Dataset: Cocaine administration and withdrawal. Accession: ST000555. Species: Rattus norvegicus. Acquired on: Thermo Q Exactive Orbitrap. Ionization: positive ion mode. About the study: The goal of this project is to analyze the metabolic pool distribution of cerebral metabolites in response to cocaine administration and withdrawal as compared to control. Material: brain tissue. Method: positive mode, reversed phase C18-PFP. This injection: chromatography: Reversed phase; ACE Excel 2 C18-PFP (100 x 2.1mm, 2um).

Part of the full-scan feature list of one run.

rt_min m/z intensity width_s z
4.72 513.6 6.2e4 3 -
4.72 495.3 4.1e4 2 -
4.72 511.0 4.1e4 2 1
4.72 509.1 3.5e4 2 -
4.72 500.7 2.7e4 3 -
4.73 613.7 9.4e4 2 1
4.73 617.0 8.9e4 2 1
4.73 610.3 8.9e4 2 1
4.73 514.5 6.0e4 3 -
4.73 598.0 5.9e4 2 -
4.73 503.1 5.3e4 2 -
4.73 517.4 5.3e4 1 -
4.73 623.2 4.8e4 3 -
4.73 771.2 4.1e4 2 -
4.73 504.2 3.8e4 3 -
4.73 518.4 3.8e4 3 -
4.73 509.8 3.1e4 4 -
4.73 761.5 3.0e4 2 1
4.73 521.1 9.8e4 2 -
4.73 520.3 9.5e4 2 -
4.73 782.2 8.6e4 2 1
4.73 534.6 7.1e4 3 -
4.73 522.0 6.8e4 3 -
4.73 626.0 6.2e4 2 -
4.73 261.1 6.1e4 2 -
4.73 524.4 5.3e4 3 -
4.73 510.3 5.1e4 3 -
4.73 615.6 5.1e4 2 -
4.73 523.0 5.0e4 2 -
4.73 316.2 3.7e4 3 -
4.74 242.2 7.8e4 3 -
4.74 634.6 7.5e4 1 1
4.74 535.6 7.5e4 3 -
4.74 536.4 4.9e4 2 -
4.74 606.9 4.9e4 2 -
4.74 624.1 4.3e4 3 -
4.74 625.0 4.1e4 4 -
4.74 619.7 3.9e4 3 -
4.74 618.8 3.5e4 3 -
4.74 298.0 3.4e4 3 -
4.74 543.1 9.9e4 2 -
4.74 532.2 7.7e4 2 -
4.74 188.1 7.1e4 2 -
4.74 640.2 6.9e4 2 -
4.74 624.5 5.3e4 2 -
4.74 627.9 5.2e4 2 -
4.74 530.1 4.9e4 2 -
4.74 537.0 4.5e4 3 -
4.74 636.2 3.9e4 3 -
4.74 793.3 3.8e4 2 -
4.74 243.2 3.3e4 3 -
4.74 640.8 3.0e4 2 -
4.74 531.0 3.0e4 2 -
4.74 526.3 2.8e4 3 -
4.75 542.2 1.1e5 2 -
4.75 544.1 9.5e4 2 1
4.75 546.9 8.6e4 2 -
4.75 656.7 8.0e4 2 -
4.75 240.2 7.8e4 3 -
4.75 655.9 7.6e4 2 -
4.75 539.8 7.6e4 4 1
4.75 244.2 7.3e4 2 -
4.75 636.7 6.0e4 2 1
4.75 645.6 5.9e4 2 -
4.75 260.1 5.6e4 2 -
4.75 644.2 5.6e4 2 -
4.75 655.3 5.2e4 2 -
4.75 652.3 4.3e4 2 -
4.75 643.3 4.3e4 3 -
4.75 633.5 4.2e4 4 -
4.75 654.1 3.5e4 2 -
4.75 641.8 3.3e4 3 -
4.76 554.1 8.8e4 2 -
4.76 651.0 5.8e4 2 -
4.76 551.8 5.7e4 2 -
4.76 657.8 5.6e4 3 -
4.76 661.2 4.9e4 2 1
4.76 548.4 4.9e4 2 -
4.76 268.4 4.8e4 9 -
4.76 642.2 3.9e4 2 -
4.76 654.5 3.5e4 4 -
4.76 663.2 3.4e4 3 -
4.76 673.4 1.1e5 2 1
4.76 664.7 9.6e4 2 -
4.76 395.3 7.6e4 2 -
4.76 666.6 4.7e4 2 1
4.76 675.3 4.1e4 2 -
4.76 561.9 3.4e4 3 -
4.76 559.2 3.2e4 2 -
4.76 486.7 2.5e4 3 -
4.77 579.6 8.0e4 3 1
4.77 379.2 7.1e4 3 1
4.77 682.3 6.2e4 3 -
4.77 272.1 6.0e4 2 -
4.77 573.1 5.2e4 3 1
4.77 568.6 4.5e4 2 1
4.77 401.4 3.9e4 3 -
4.77 670.2 3.6e4 3 -
4.77 678.7 3.2e4 4 1
4.77 555.9 2.9e4 3 -
4.77 859.5 2.6e4 2 -
4.78 578.9 6.9e4 3 -
4.78 426.1 6.7e4 2 1
4.78 699.9 5.8e4 2 1
4.78 561.3 4.0e4 2 -
4.78 708.9 3.7e4 1 -
4.78 286.5 3.2e4 4 -
4.78 95.3 3.1e4 5 -
4.78 696.2 2.9e4 3 -
4.78 684.3 2.8e4 4 -
4.78 687.5 2.7e4 3 -
4.79 594.4 6.7e4 2 1
4.79 586.3 6.0e4 2 -
4.79 593.6 6.0e4 2 -
4.79 576.1 4.4e4 3 -
4.79 592.7 2.5e4 3 -
4.79 608.5 4.6e4 4 -
4.79 592.4 3.2e4 3 -
4.79 609.9 3.1e4 3 -
4.79 591.3 2.5e4 4 -
4.80 338.0 7.0e4 2 -
4.80 616.1 3.5e4 3 1
4.80 608.2 2.9e4 5 -
4.80 250.2 2.8e4 4 -
4.80 602.4 2.6e4 2 -
4.81 358.3 3.0e4 4 -
4.82 409.1 5.5e4 4 -
4.82 442.2 3.3e4 3 -
4.84 207.0 1.1e5 3 -
4.84 303.2 2.9e4 4 -
4.85 318.1 3.8e4 5 -
4.85 323.2 2.6e4 4 -
4.86 187.0 1.0e5 62 -
4.86 242.2 5.5e4 3 -
4.87 348.2 5.9e4 3 -
4.87 285.1 2.9e4 12 -
4.87 288.1 2.5e4 10 -
4.87 219.1 5.6e4 3 -
4.87 404.2 3.7e4 6 -
4.87 214.2 3.6e4 5 -
4.88 284.1 6.4e4 2 -
4.88 403.8 3.2e4 4 -
4.88 449.3 2.9e4 3 -
4.88 479.3 2.8e4 4 -
4.88 297.2 2.6e4 9 -
4.89 206.2 9.3e4 6 -
4.89 172.3 5.3e4 6 -
4.90 288.3 6.0e4 4 -
4.91 95.3 4.6e4 2 -
4.91 334.1 3.3e4 6 -
4.91 144.3 2.6e4 8 -
4.91 230.2 4.9e4 3 -
4.91 344.1 3.9e4 4 -
4.91 299.1 2.8e4 9 -
4.91 386.3 2.7e4 4 -
4.91 589.1 2.5e4 3 1
4.92 329.1 5.1e4 4 -
4.92 327.1 4.8e4 3 -
4.92 331.0 4.0e4 4 -
4.92 328.2 3.7e4 4 -
4.93 375.0 5.5e4 4 -
4.93 310.4 5.0e4 4 -
4.93 349.1 4.0e4 3 -
4.93 414.2 3.8e4 4 -
4.93 377.1 3.1e4 3 -
4.93 448.2 3.0e4 3 -
4.94 262.9 1.0e5 2 -
4.94 253.1 1.0e5 3 -
4.94 293.2 5.7e4 4 -
4.94 265.0 4.3e4 4 -
4.94 345.2 3.4e4 4 -
4.94 407.3 3.2e4 2 -
4.94 292.1 3.1e4 3 -
4.94 275.1 3.1e4 11 -
4.94 364.3 3.0e4 4 -
4.94 417.5 3.0e4 3 -
4.94 410.4 3.0e4 2 -
4.94 408.3 2.9e4 3 -
4.94 385.0 2.8e4 3 -
4.94 406.1 2.8e4 7 -
4.94 270.1 8.3e4 3 -
4.94 374.2 5.1e4 4 -
4.94 376.1 4.1e4 3 -
4.94 354.2 3.6e4 4 -
4.94 416.4 3.2e4 4 -
4.95 415.3 5.9e4 2 -
4.96 244.1 8.5e4 2 -
4.96 505.6 6.5e4 5 1
4.96 511.3 2.7e4 8 -
4.97 268.2 8.7e4 2 -
4.97 489.1 2.8e4 3 -
4.98 500.2 3.8e4 5 1
4.98 638.1 2.7e4 4 -
4.98 536.0 2.6e4 4 -
4.99 208.1 2.7e4 16 -
4.99 467.4 8.3e4 2 -
4.99 201.0 7.5e4 5 -
4.99 473.4 6.0e4 2 1
4.99 350.2 4.7e4 4 -
4.99 451.3 4.7e4 3 -
